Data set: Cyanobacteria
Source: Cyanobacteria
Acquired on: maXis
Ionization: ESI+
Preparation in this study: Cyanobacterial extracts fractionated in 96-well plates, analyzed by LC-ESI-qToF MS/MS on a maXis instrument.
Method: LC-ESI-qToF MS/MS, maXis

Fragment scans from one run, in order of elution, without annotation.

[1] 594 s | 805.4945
s, 15-50%: [97.030 146.107 219.009 226.946 313.270 315.113 333.255 343.127 549.267 566.886 671.400 753.536 803.753]
vs, 50-100%: [239.239 497.305 498.320 719.431 803.475]

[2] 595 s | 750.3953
m, 4-15%: [146.105 253.147 274.939 420.895 467.393 475.341 523.219 694.354 695.349 695.507 699.499 747.839 748.549]
s, 15-50%: [226.952 712.380]
vs, 50-100%: [709.378 710.382 711.379]

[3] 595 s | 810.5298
s, 15-50%: [136.085 226.953 240.248 245.139 373.253 470.275 472.738 497.310 498.313 550.273 612.414 681.417 682.424 807.596]
vs, 50-100%: [553.290 806.511 807.521 808.524]

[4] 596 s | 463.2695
s, 15-50%: [152.113 154.119 185.009 186.020 204.102 226.963 239.129 242.281 244.852 340.214 350.791 352.918 389.273 423.769 452.286 461.164 461.251]
vs, 50-100%: [393.209]

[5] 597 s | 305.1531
s, 15-50%: [149.122]
vs, 50-100%: [231.088 277.161 285.222 303.110]

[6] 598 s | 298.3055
vs, 50-100%: [158.961 184.888 188.987 191.063 219.172 296.316]

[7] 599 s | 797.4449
w, 0-4%: [273.161 477.242 499.334 525.830 559.427 560.435 764.497 794.488 795.544]
m, 4-15%: [285.238 469.278 470.278 533.276 534.272 795.503]
s, 15-50%: [762.483 763.484]
vs, 50-100%: [761.482]

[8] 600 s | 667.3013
s, 15-50%: [313.272 422.249 433.236 465.232 466.247 475.223 501.230 503.247 504.250 521.296 550.281 552.261 567.287 576.266 623.324]
vs, 50-100%: [549.288 566.287 593.279]

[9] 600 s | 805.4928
vs, 50-100%: [151.109 184.036 303.164 351.262 469.279 497.305 498.324 513.132 522.598 680.428 709.451 721.460 722.447 737.497 789.516 801.459 802.451 803.482]

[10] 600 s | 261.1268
s, 15-50%: [101.960 120.099 259.156]
vs, 50-100%: [140.985 185.023 259.119 259.287]

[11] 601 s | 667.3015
s, 15-50%: [422.246 430.921 448.262 449.288 465.222 475.301 503.242 521.277 550.318 566.288 577.280 593.282 599.426 623.318 649.293 664.427 665.429]
vs, 50-100%: [226.952]

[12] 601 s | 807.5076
s, 15-50%: [158.963 226.950 300.964 362.927 443.199 469.269 497.307 498.255 541.292 553.300 579.317 612.355 639.392 737.475 762.494 789.510]
vs, 50-100%: [761.482 805.506]
